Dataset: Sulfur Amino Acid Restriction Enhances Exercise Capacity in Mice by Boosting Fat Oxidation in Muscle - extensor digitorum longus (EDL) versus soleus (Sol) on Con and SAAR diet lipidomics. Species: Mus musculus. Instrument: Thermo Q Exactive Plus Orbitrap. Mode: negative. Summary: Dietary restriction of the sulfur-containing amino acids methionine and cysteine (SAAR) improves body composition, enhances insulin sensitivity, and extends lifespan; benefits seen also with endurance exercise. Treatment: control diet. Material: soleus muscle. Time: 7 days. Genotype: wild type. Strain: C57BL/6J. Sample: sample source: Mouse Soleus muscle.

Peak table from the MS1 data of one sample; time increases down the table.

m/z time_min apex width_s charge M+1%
735.687 14.76 1.8e5 24 - -
867.781 14.76 1.5e5 6 - -
341.109 14.76 1.5e5 17 - -
772.833 14.76 1.3e5 8 - -
778.596 14.78 7.8e5 12 1 54
381.229 14.78 3.4e5 10 - -
845.379 14.78 1.9e5 6 1 50
441.250 14.78 1.9e5 11 - -
649.614 14.78 1.8e5 14 - -
742.667 14.78 1.8e5 12 - -
804.292 14.78 1.8e5 26 - -
904.284 14.78 1.7e5 10 - -
789.635 14.78 1.5e5 12 - -
679.626 14.78 1.4e5 11 - -
752.696 14.78 1.3e5 19 - -
679.588 14.78 9.9e4 12 - -
950.609 14.81 5.2e5 10 1 64
369.301 14.81 4.7e5 10 1 26
621.474 14.81 4.3e5 10 1 48
762.537 14.81 3.6e5 4 - -
927.613 14.81 2.9e5 11 1 40
854.592 14.81 2.2e5 10 1 73
725.641 14.81 2.0e5 12 - -
788.623 14.81 1.4e5 8 - -
509.494 14.81 1.2e5 10 - -
914.326 14.81 1.1e5 7 - -
523.509 14.81 1.0e5 8 - -
720.355 14.83 7.6e5 10 1 27
840.554 14.83 6.9e5 8 1 52
858.564 14.83 4.2e5 10 - -
797.603 14.83 3.2e5 43 1 65
864.576 14.83 3.1e5 8 - -
535.356 14.83 1.5e5 7 - -
563.431 14.83 1.3e5 7 - -
867.660 14.83 1.3e5 14 - -
521.494 14.83 1.0e5 8 - -
813.596 14.85 6.7e5 44 1 56
802.594 14.85 4.1e5 7 1 51
551.341 14.85 2.7e5 11 1 31
707.656 14.85 2.5e5 12 - -
647.488 14.85 2.1e5 11 - -
671.574 14.85 1.9e5 15 - -
876.615 14.85 1.9e5 8 - -
771.574 14.85 1.5e5 17 - -
705.676 14.85 1.3e5 12 - -
772.666 14.88 4.9e5 46 - -
890.639 14.88 2.3e5 11 1 57
799.690 14.88 2.2e5 10 - -
857.591 14.88 2.0e5 7 - -
689.646 14.88 1.7e5 30 - -
627.304 14.88 1.1e5 8 - -
493.463 14.88 9.9e4 28 - -
976.716 14.90 3.4e5 15 - -
597.473 14.90 2.7e5 15 - -
965.420 14.90 2.0e5 6 - -
460.330 14.90 1.5e5 14 - -
598.497 14.90 1.5e5 8 - -
962.418 14.90 1.1e5 11 - -
327.233 14.92 4.3e5 14 1 25
625.518 14.92 4.2e5 11 1 52
449.254 14.92 2.9e5 11 - -
525.415 14.92 2.8e5 10 - -
845.461 14.92 2.7e5 8 1 56
930.537 14.92 2.1e5 7 1 65
665.966 14.92 1.4e5 44 - -
531.441 14.92 1.4e5 14 - -
503.389 14.92 1.1e5 14 - -
968.418 14.94 3.3e5 10 1 50
890.592 14.94 2.9e5 8 1 56
503.265 14.94 2.3e5 11 - -
700.356 14.94 1.7e5 7 - -
832.560 14.94 1.5e5 15 - -
298.156 14.94 1.4e5 22 - -
279.163 14.94 1.1e5 7 - -
620.607 14.94 1.1e5 15 - -
975.715 14.97 5.3e5 15 - -
598.542 14.97 4.8e5 10 1 28
699.598 14.97 3.1e5 14 - -
793.274 14.97 2.1e5 12 - -
964.506 14.97 1.8e5 15 1 66
562.519 14.97 1.7e5 8 - -
966.419 14.97 1.7e5 10 1 97
970.602 14.97 1.2e5 11 - -
674.512 14.99 6.2e5 17 1 44
561.452 14.99 5.4e5 10 - -
728.355 14.99 3.3e5 18 - -
767.234 14.99 2.3e5 10 - -
463.452 14.99 2.0e5 15 1 27
601.515 14.99 1.8e5 6 - -
505.405 14.99 1.4e5 7 - -
303.233 14.99 1.2e5 43 - -
741.898 14.99 1.2e5 6 - -
716.603 15.01 8.3e5 11 - -
762.634 15.01 8.0e5 18 - -
725.669 15.01 4.1e5 49 - -
746.640 15.01 4.0e5 42 - -
757.611 15.01 3.4e5 43 - -
776.620 15.01 3.2e5 36 - -
765.862 15.01 2.9e5 11 - -
713.291 15.01 2.3e5 10 - -
866.466 15.01 2.3e5 10 - -
758.962 15.01 2.2e5 26 1 47
732.332 15.01 2.1e5 6 - -
712.530 15.01 1.5e5 10 - -
798.544 15.01 1.4e5 8 - -
556.539 15.01 1.4e5 33 - -
760.311 15.01 1.3e5 12 - -
684.601 15.01 1.3e5 10 - -
779.543 15.01 1.3e5 8 - -
815.602 15.01 1.2e5 40 - -
737.667 15.01 1.2e5 12 - -
662.913 15.01 9.9e4 15 - -
771.662 15.04 8.9e5 53 - -
736.531 15.04 4.0e5 11 1 34
775.616 15.04 3.7e5 29 - -
774.637 15.04 3.4e5 26 - -
603.572 15.04 3.2e5 10 1 47
829.536 15.04 2.5e5 11 1 68
642.569 15.04 2.2e5 10 - -
686.271 15.04 1.9e5 12 - -
700.604 15.04 1.7e5 8 - -
696.636 15.04 1.6e5 32 - -
515.389 15.04 1.6e5 36 - -
752.580 15.04 1.5e5 17 - -
777.697 15.04 1.5e5 28 - -
255.197 15.04 1.3e5 36 - -
914.328 15.04 1.3e5 7 - -
353.200 15.04 1.2e5 11 - -
571.497 15.06 8.6e5 15 1 37
848.541 15.06 5.9e5 12 1 57
535.522 15.06 3.6e5 8 1 38
788.662 15.06 2.3e5 25 - -
770.615 15.06 2.1e5 10 - -
495.441 15.06 1.5e5 21 - -
915.597 15.06 1.2e5 7 - -
742.979 15.06 9.8e4 19 - -
655.943 15.06 9.8e4 39 - -
830.634 15.08 6.5e5 12 1 62
695.505 15.08 5.6e5 12 1 58
671.490 15.08 5.4e5 10 1 40
835.298 15.08 4.8e5 10 1 35
806.591 15.08 3.8e5 8 1 57
683.594 15.08 2.5e5 10 - -
824.540 15.08 2.1e5 12 1 65
818.306 15.08 2.0e5 12 - -
697.588 15.08 1.5e5 24 - -
786.546 15.08 1.3e5 11 - -
610.542 15.11 8.8e5 10 1 41
730.539 15.11 3.3e5 10 1 46
854.626 15.11 3.0e5 19 1 49
613.516 15.11 2.4e5 10 - -
951.714 15.11 1.9e5 18 1 55
581.527 15.11 1.8e5 8 - -
848.498 15.11 1.3e5 10 - -
586.497 15.11 1.3e5 7 - -
541.520 15.11 1.3e5 26 - -
703.660 15.13 5.5e5 15 1 56
673.505 15.13 5.4e5 17 - -
808.278 15.13 5.0e5 11 1 29
902.610 15.13 2.5e5 11 1 60
952.627 15.13 2.4e5 13 1 54
679.630 15.13 1.2e5 10 - -
577.447 15.13 1.2e5 10 - -
976.625 15.15 6.5e5 11 1 56
782.531 15.15 4.3e5 10 1 42
870.580 15.15 4.2e5 8 1 53
875.558 15.15 2.8e5 8 - -
988.627 15.15 2.2e5 8 1 59
796.561 15.15 2.1e5 14 1 59
882.579 15.15 1.6e5 10 1 61
853.617 15.15 1.4e5 15 - -
580.396 15.15 1.3e5 44 - -
599.318 15.18 7.5e5 10 1 49
493.265 15.18 3.6e5 10 1 39
828.614 15.18 2.2e5 13 1 62
645.347 15.18 1.9e5 6 1 48
897.596 15.18 1.6e5 11 - -
649.650 15.18 1.3e5 13 - -
818.593 15.18 1.2e5 17 - -
617.457 15.18 1.2e5 8 - -
510.461 15.18 1.1e5 21 - -
788.623 15.18 9.9e4 14 - -
626.338 15.20 4.8e5 8 1 51
493.250 15.20 4.1e5 8 1 49
467.410 15.20 3.1e5 11 - -
780.514 15.20 1.9e5 10 - -
229.969 15.20 1.0e5 32 - -
699.620 15.22 5.8e5 18 1 42
849.596 15.22 5.6e5 11 1 62
832.608 15.22 4.9e5 11 - -
631.604 15.22 2.0e5 15 1 48
247.170 15.22 1.7e5 8 - -
677.333 15.22 1.3e5 7 - -
740.590 15.22 1.1e5 14 - -
683.195 15.25 4.6e5 8 1 33
772.587 15.25 3.4e5 8 1 47
819.658 15.25 3.2e5 10 1 49
605.588 15.25 2.3e5 15 1 43
677.646 15.25 2.3e5 13 - -
509.457 15.25 2.2e5 36 - -
